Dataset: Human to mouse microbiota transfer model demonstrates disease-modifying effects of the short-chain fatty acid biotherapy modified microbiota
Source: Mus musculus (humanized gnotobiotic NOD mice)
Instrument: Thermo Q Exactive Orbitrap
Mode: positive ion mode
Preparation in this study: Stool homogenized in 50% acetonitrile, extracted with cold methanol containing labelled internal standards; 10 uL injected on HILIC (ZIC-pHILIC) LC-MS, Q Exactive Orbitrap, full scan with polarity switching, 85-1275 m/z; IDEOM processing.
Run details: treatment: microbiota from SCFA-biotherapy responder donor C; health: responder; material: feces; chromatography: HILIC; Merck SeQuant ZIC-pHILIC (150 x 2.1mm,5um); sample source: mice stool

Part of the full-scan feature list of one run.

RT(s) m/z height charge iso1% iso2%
599 353.1344 1.1e6 - - -
600 206.0664 4.6e6 - - -
600 193.0978 2.5e6 - - -
600 451.2555 2.3e6 - - -
600 230.9938 1.4e6 - - -
600 252.9757 1.3e6 - - -
601 274.0925 4.2e6 - - -
601 329.1335 2.5e6 - - -
601 321.1447 1.6e6 - - -
601 229.1439 1.4e6 - - -
601 247.1544 1.4e6 - - -
601 421.3067 1.2e6 - - -
602 345.1657 2.0e6 - - -
602 175.1234 1.5e6 - - -
602 211.1334 1.4e6 - - -
603 239.1394 2.3e6 - - -
604 199.1082 3.4e6 - - -
604 282.1330 2.9e6 - - -
604 415.1831 1.7e6 - - -
604 410.1679 1.6e6 - - -
604 349.1399 1.5e6 - - -
604 296.1618 1.2e6 - - -
604 356.0749 1.1e6 - - -
604 469.2660 1.1e6 - - -
605 198.1242 5.3e6 - - -
605 478.2304 2.3e6 - - -
605 266.1246 1.3e6 - - -
605 368.2181 1.1e6 - - -
606 238.0938 5.1e6 - - -
606 335.0955 1.4e6 - - -
606 137.0270 1.3e6 - - -
606 129.0548 1.3e6 - - -
606 147.0654 1.1e6 - - -
606 217.0906 1.1e6 - - -
607 282.0967 2.5e6 - - -
607 404.1544 1.3e6 - - -
607 238.1552 1.2e6 - - -
607 195.0882 4.6e6 - - -
607 286.1420 3.9e6 - - -
607 246.1175 2.7e6 - - -
607 200.1287 2.4e6 - - -
607 450.1614 1.2e6 - - -
607 322.1408 1.1e6 - - -
608 184.0974 5.8e6 - - -
608 260.1496 5.6e6 - - -
609 279.1707 3.8e6 - - -
609 337.1391 2.9e6 - - -
609 341.1344 1.9e6 - - -
609 298.1768 1.2e6 - - -
610 305.1705 2.7e6 - - -
610 370.1775 1.8e6 - - -
610 414.1389 1.1e6 - - -
611 114.0664 4.5e6 - - -
611 159.0281 3.4e6 - - -
611 442.2279 1.4e6 - - -
611 138.0434 1.3e6 - - -
611 338.1226 1.1e6 - - -
612 364.1368 3.0e6 - - -
612 243.0869 2.6e6 - - -
612 242.1238 1.3e6 - - -
612 233.0660 1.3e6 - - -
612 215.0928 1.1e6 - - -
613 113.0540 3.7e6 - - -
613 322.1766 1.3e6 - - -
613 142.0502 1.3e6 - - -
613 384.1780 1.1e6 - - -
614 284.1369 5.6e6 - - -
614 281.1117 3.9e6 - - -
614 247.0801 2.3e6 - - -
614 245.1498 1.5e6 - - -
614 197.1009 1.3e6 - - -
614 113.0477 1.1e6 - - -
615 406.1820 3.2e6 - - -
615 159.0657 1.4e6 - - -
616 314.1591 2.9e6 - - -
616 492.2544 2.0e6 - - -
616 542.2567 1.3e6 - - -
616 357.1795 1.2e6 - - -
616 334.1757 1.2e6 - - -
616 366.2028 1.1e6 - - -
616 425.2036 1.1e6 - - -
616 222.0879 3.4e6 - - -
616 375.1767 2.9e6 - - -
616 199.0719 2.4e6 - - -
616 387.1926 1.6e6 - - -
616 266.1871 1.6e6 - - -
616 184.1088 1.3e6 - - -
616 799.1713 1.2e6 - - -
617 218.0928 2.3e6 - - -
617 250.0810 2.1e6 - - -
617 326.1229 1.6e6 - - -
617 422.1946 1.1e6 - - -
618 296.1498 5.6e6 - - -
618 218.0487 2.4e6 - - -
618 411.1879 1.7e6 - - -
618 182.0454 1.6e6 - - -
618 206.0454 1.2e6 - - -
619 223.0717 4.6e6 - - -
619 214.0710 3.7e6 - - -
619 181.0976 2.2e6 - - -
619 110.0602 1.7e6 - - -
619 265.0821 1.6e6 - - -
619 248.1031 1.1e6 - - -
620 365.1564 5.3e6 - - -
620 350.1824 1.7e6 - - -
620 367.1492 1.3e6 - - -
620 352.1865 1.3e6 - - -
621 491.2513 4.5e6 - - -
621 212.1040 4.4e6 - - -
621 266.1753 2.0e6 - - -
621 282.1193 1.8e6 - - -
621 138.0188 1.7e6 - - -
621 392.1846 1.4e6 - - -
622 306.1814 3.4e6 - - -
622 155.0454 2.7e6 - - -
622 196.0044 2.6e6 - - -
622 229.0690 1.4e6 - - -
622 357.2135 1.3e6 - - -
622 318.1180 1.3e6 - - -
622 364.1868 1.2e6 - - -
622 257.1248 1.2e6 - - -
622 157.0975 1.1e6 - - -
623 115.0868 4.9e6 - - -
623 334.1921 3.6e6 - - -
623 398.1443 2.4e6 - - -
623 132.1126 1.6e6 - - -
623 295.1850 1.4e6 - - -
623 141.1137 1.3e6 - - -
623 350.1435 1.1e6 - - -
623 413.2406 1.1e6 - - -
624 277.1185 3.0e6 - - -
624 157.0612 2.0e6 - - -
624 305.1167 1.9e6 - - -
624 197.0645 1.8e6 - - -
624 172.0608 1.6e6 - - -
624 461.2304 1.5e6 - - -
624 180.0660 1.4e6 - - -
624 165.0761 1.3e6 - - -
625 314.1372 2.4e6 - - -
625 178.1078 2.4e6 - - -
625 312.1561 2.0e6 - - -
625 243.6558 1.8e6 - - -
625 294.0963 1.5e6 - - -
626 317.1341 1.7e6 - - -
626 414.1393 1.4e6 - - -
626 321.1067 1.4e6 - - -
626 358.1121 1.3e6 - - -
626 209.1290 1.2e6 - - -
626 391.1861 1.1e6 - - -
626 130.0501 4.0e6 - - -
626 323.1234 3.9e6 - - -
626 309.1446 3.5e6 - - -
626 221.0927 2.2e6 - - -
626 132.0917 1.8e6 - - -
626 373.1773 1.8e6 - - -
626 341.2629 1.7e6 - - -
626 132.0843 1.4e6 - - -
626 328.1241 1.3e6 - - -
626 379.2958 1.3e6 - - -
626 234.0879 1.1e6 - - -
627 452.2140 2.7e6 - - -
627 271.1655 1.2e6 - - -
627 361.1601 1.1e6 - - -
628 239.1143 3.6e6 - - -
629 335.1806 2.3e6 - - -
629 273.1173 2.0e6 - - -
629 193.0285 1.2e6 - - -
630 347.0950 4.0e6 - - -
630 375.2032 2.5e6 - - -
630 388.1478 2.4e6 - - -
630 141.0750 2.3e6 - - -
630 289.1189 2.1e6 - - -
630 290.1717 1.2e6 - - -
630 410.1970 1.1e6 - - -
630 401.1672 1.1e6 - - -
631 205.0906 5.6e6 - - -
631 295.1281 5.4e6 - - -
631 152.0710 1.8e6 - - -
631 132.0657 1.6e6 - - -
631 241.1551 1.1e6 - - -
632 228.0507 5.4e6 - - -
632 281.1499 3.2e6 - - -
632 132.1126 2.8e6 - - -
632 326.1832 2.6e6 - - -
632 348.1766 2.1e6 - - -
632 92.1103 2.0e6 - - -
632 165.1026 1.6e6 - - -
632 219.1344 1.3e6 - - -
632 440.2119 1.2e6 - - -
632 394.1972 1.1e6 - - -
633 359.1578 4.6e6 - - -
633 187.0800 3.6e6 - - -
633 370.1621 2.6e6 - - -
633 211.0915 1.4e6 - - -
634 456.2078 1.3e6 - - -
634 336.1287 1.2e6 - - -
634 142.0865 1.1e6 - - -
635 236.1032 2.7e6 - - -
635 141.0548 2.3e6 - - -
635 425.2405 1.7e6 - - -
